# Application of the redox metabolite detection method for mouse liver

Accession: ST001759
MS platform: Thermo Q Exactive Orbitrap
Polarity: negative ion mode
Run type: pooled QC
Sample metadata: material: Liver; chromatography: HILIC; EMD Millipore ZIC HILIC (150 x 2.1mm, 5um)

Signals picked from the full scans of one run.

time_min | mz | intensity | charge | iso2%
12.22 | 168.013 | 2.2e4 | - | -
12.22 | 142.051 | 2.0e4 | - | -
12.22 | 82.996 | 1.8e4 | - | -
12.22 | 154.994 | 1.7e4 | - | -
12.25 | 80.965 | 1.3e5 | - | -
12.25 | 95.980 | 1.2e5 | - | -
12.25 | 98.490 | 3.3e4 | - | -
12.25 | 151.077 | 3.2e4 | - | -
12.25 | 139.077 | 2.6e4 | - | -
12.25 | 145.087 | 2.1e4 | - | -
12.25 | 94.030 | 1.8e4 | - | -
12.25 | 299.044 | 1.6e4 | - | -
12.29 | 176.028 | 4.6e4 | - | -
12.29 | 162.093 | 2.3e4 | - | -
12.29 | 604.071 | 2.3e4 | - | -
12.29 | 123.045 | 1.9e4 | - | -
12.29 | 462.067 | 1.8e4 | - | -
12.29 | 118.952 | 1.8e4 | - | -
12.29 | 225.150 | 1.6e4 | - | -
12.33 | 163.077 | 1.8e4 | - | -
12.33 | 258.891 | 1.7e4 | - | -
12.36 | 223.134 | 2.5e4 | - | -
12.36 | 108.046 | 1.8e4 | - | -
12.36 | 181.087 | 1.8e4 | - | -
12.36 | 194.952 | 1.8e4 | - | -
12.36 | 211.145 | 1.6e4 | - | -
12.40 | 395.969 | 8.9e4 | - | -
12.40 | 364.991 | 8.4e4 | - | -
12.40 | 96.977 | 6.9e4 | - | -
12.40 | 212.075 | 2.4e4 | - | -
12.40 | 264.908 | 1.8e4 | - | -
12.44 | 166.041 | 1.9e4 | - | -
12.44 | 167.072 | 1.8e4 | - | -
12.44 | 197.155 | 1.8e4 | - | -
12.47 | 229.959 | 7.2e4 | - | -
12.47 | 221.118 | 1.8e4 | - | -
12.47 | 126.093 | 1.6e4 | - | -
12.47 | 201.077 | 1.6e4 | - | -
12.51 | 140.978 | 1.1e5 | - | -
12.51 | 134.973 | 2.8e4 | - | -
12.51 | 258.891 | 2.6e4 | - | -
12.51 | 490.874 | 2.6e4 | - | -
12.51 | 138.942 | 2.1e4 | - | -
12.51 | 152.927 | 1.7e4 | - | -
12.51 | 165.056 | 1.6e4 | - | -
12.54 | 162.983 | 2.2e4 | - | -
12.58 | 111.009 | 6.5e4 | - | -
12.58 | 134.048 | 3.7e4 | - | -
12.58 | 157.051 | 2.3e4 | - | -
12.58 | 292.891 | 2.3e4 | - | -
12.58 | 142.051 | 1.8e4 | - | -
12.58 | 118.952 | 1.8e4 | - | -
12.62 | 99.009 | 6.5e4 | - | -
12.62 | 185.118 | 4.2e4 | - | -
12.62 | 344.854 | 2.6e4 | - | -
12.62 | 288.887 | 2.5e4 | - | -
12.65 | 122.968 | 1.2e5 | - | -
12.65 | 97.030 | 2.0e4 | - | -
12.65 | 354.879 | 1.7e4 | - | -
12.65 | 213.113 | 1.6e4 | - | -
12.69 | 297.883 | 3.6e4 | - | -
12.69 | 234.872 | 2.2e4 | - | -
12.69 | 211.134 | 2.2e4 | - | -
12.69 | 163.113 | 1.9e4 | - | -
12.69 | 167.108 | 1.6e4 | - | -
12.73 | 162.960 | 1.4e5 | - | -
12.73 | 232.925 | 7.8e4 | - | -
12.73 | 105.936 | 4.6e4 | - | -
12.73 | 313.931 | 4.0e4 | - | -
12.73 | 312.915 | 3.5e4 | - | -
12.73 | 154.960 | 2.6e4 | - | -
12.73 | 179.989 | 2.0e4 | - | -
12.73 | 242.873 | 1.7e4 | - | -
12.73 | 410.826 | 1.6e4 | - | -
12.76 | 131.083 | 6.9e4 | - | -
12.76 | 235.122 | 4.7e4 | - | -
12.76 | 107.934 | 2.1e4 | - | -
12.76 | 201.077 | 2.1e4 | - | -
12.76 | 360.889 | 1.7e4 | - | -
12.80 | 255.901 | 2.7e4 | - | -
12.80 | 236.174 | 2.5e4 | - | -
12.80 | 179.056 | 2.4e4 | - | -
12.80 | 187.061 | 2.2e4 | - | -
12.80 | 298.047 | 1.6e4 | - | -
12.84 | 174.955 | 3.3e4 | - | -
12.84 | 237.871 | 2.6e4 | - | -
12.84 | 145.014 | 2.6e4 | - | -
12.84 | 93.018 | 2.2e4 | - | -
12.84 | 238.870 | 2.1e4 | - | -
12.84 | 126.020 | 1.8e4 | - | -
12.87 | 240.871 | 3.6e4 | - | -
12.87 | 168.013 | 2.2e4 | - | -
12.87 | 195.051 | 2.1e4 | - | -
12.87 | 234.933 | 1.8e4 | - | -
12.87 | 213.150 | 1.7e4 | - | -
12.87 | 166.051 | 1.6e4 | - | -
12.91 | 256.891 | 5.6e4 | - | -
12.91 | 134.047 | 4.6e4 | - | -
12.91 | 434.844 | 2.7e4 | - | -
12.91 | 251.165 | 2.1e4 | - | -
12.91 | 93.018 | 2.0e4 | - | -
12.91 | 239.202 | 2.0e4 | - | -
12.95 | 131.083 | 1.2e5 | - | -
12.95 | 96.978 | 6.8e4 | - | -
12.95 | 235.905 | 2.7e4 | - | -
12.95 | 242.176 | 1.9e4 | - | -
12.98 | 328.879 | 1.1e5 | - | -
12.98 | 180.958 | 7.2e4 | - | -
12.98 | 295.885 | 4.9e4 | - | -
12.98 | 158.944 | 2.8e4 | - | -
12.98 | 138.942 | 2.0e4 | - | -
12.98 | 109.030 | 1.7e4 | - | -
12.98 | 126.093 | 1.6e4 | - | -
13.02 | 400.869 | 2.9e4 | - | -
13.02 | 168.949 | 1.8e4 | - | -
13.02 | 141.020 | 1.7e4 | - | -
13.06 | 110.025 | 1.3e5 | - | -
13.06 | 207.139 | 2.5e4 | - | -
13.06 | 142.051 | 2.1e4 | - | -
13.06 | 113.036 | 1.7e4 | - | -
13.09 | 255.901 | 2.3e4 | - | -
13.09 | 322.863 | 1.8e4 | - | -
13.09 | 459.327 | 1.7e4 | - | -
13.13 | 162.960 | 1.4e5 | - | -
13.13 | 258.921 | 4.2e4 | - | -
13.13 | 306.898 | 3.2e4 | - | -
13.13 | 196.936 | 3.0e4 | - | -
13.13 | 212.075 | 2.5e4 | - | -
13.13 | 213.143 | 2.1e4 | - | -
13.13 | 197.082 | 2.1e4 | - | -
13.13 | 172.917 | 1.9e4 | - | -
13.17 | 312.172 | 2.9e4 | - | -
13.17 | 225.186 | 2.8e4 | - | -
13.17 | 166.041 | 2.2e4 | - | -
13.17 | 97.030 | 1.9e4 | - | -
13.17 | 139.077 | 1.8e4 | - | -
13.20 | 395.969 | 9.8e4 | - | -
13.20 | 157.051 | 3.2e4 | - | -
13.20 | 257.982 | 2.4e4 | - | -
13.20 | 145.014 | 2.1e4 | - | -
13.20 | 176.028 | 2.1e4 | - | -
13.20 | 130.051 | 1.7e4 | - | -
13.24 | 364.991 | 5.5e4 | - | -
13.24 | 123.902 | 3.5e4 | - | -
13.24 | 93.019 | 2.4e4 | - | -
13.24 | 123.056 | 2.2e4 | - | -
13.27 | 346.878 | 2.3e4 | - | -
13.27 | 428.826 | 1.8e4 | - | -
13.27 | 125.900 | 1.6e4 | - | -
13.31 | 154.948 | 1.4e5 | - | -
13.31 | 173.958 | 5.0e4 | - | -
13.31 | 134.047 | 3.6e4 | - | -
13.31 | 194.940 | 3.1e4 | - | -
13.31 | 278.881 | 1.9e4 | - | -
13.31 | 138.942 | 1.9e4 | - | -
13.31 | 158.976 | 1.7e4 | - | -
13.35 | 112.040 | 3.3e4 | - | -
13.35 | 235.954 | 2.5e4 | - | -
13.35 | 163.113 | 2.3e4 | - | -
13.35 | 140.035 | 2.1e4 | - | -
13.35 | 168.949 | 1.7e4 | - | -
13.35 | 329.925 | 1.6e4 | - | -
13.38 | 235.904 | 3.1e4 | - | -
13.38 | 265.164 | 2.3e4 | - | -
13.38 | 431.030 | 1.8e4 | - | -
13.38 | 108.046 | 1.7e4 | - | -
13.38 | 114.936 | 1.6e4 | - | -
13.42 | 221.182 | 3.1e4 | - | -
13.42 | 298.914 | 3.0e4 | - | -
13.42 | 130.087 | 2.8e4 | - | -
13.42 | 94.030 | 1.8e4 | - | -
13.42 | 127.004 | 1.7e4 | - | -
13.42 | 198.990 | 1.7e4 | - | -
13.42 | 160.062 | 1.6e4 | - | -
13.44 | 362.855 | 2.8e4 | - | -
13.46 | 123.009 | 2.1e4 | - | -
13.46 | 350.870 | 2.1e4 | - | -
13.46 | 278.881 | 1.7e4 | - | -
13.46 | 410.825 | 1.6e4 | - | -
13.49 | 134.048 | 3.4e4 | - | -
13.49 | 213.150 | 1.9e4 | - | -
13.49 | 74.025 | 1.6e4 | - | -
13.53 | 250.153 | 1.6e4 | - | -
13.57 | 162.960 | 1.4e5 | - | -
13.57 | 122.968 | 1.2e5 | - | -
13.57 | 148.962 | 3.4e4 | - | -
13.57 | 320.896 | 2.7e4 | - | -
13.57 | 139.077 | 1.8e4 | - | -
13.60 | 220.936 | 2.7e4 | - | -
13.60 | 144.976 | 2.3e4 | - | -
13.60 | 212.075 | 2.2e4 | - | -
13.60 | 280.207 | 1.8e4 | - | -
13.60 | 130.051 | 1.7e4 | - | -
13.60 | 113.097 | 1.6e4 | - | -
13.60 | 233.924 | 1.6e4 | - | -
13.64 | 134.047 | 3.9e4 | - | -
13.64 | 288.887 | 3.4e4 | - | -
13.64 | 149.061 | 2.3e4 | - | -
13.64 | 294.135 | 2.3e4 | - | -
13.64 | 173.119 | 1.8e4 | - | -
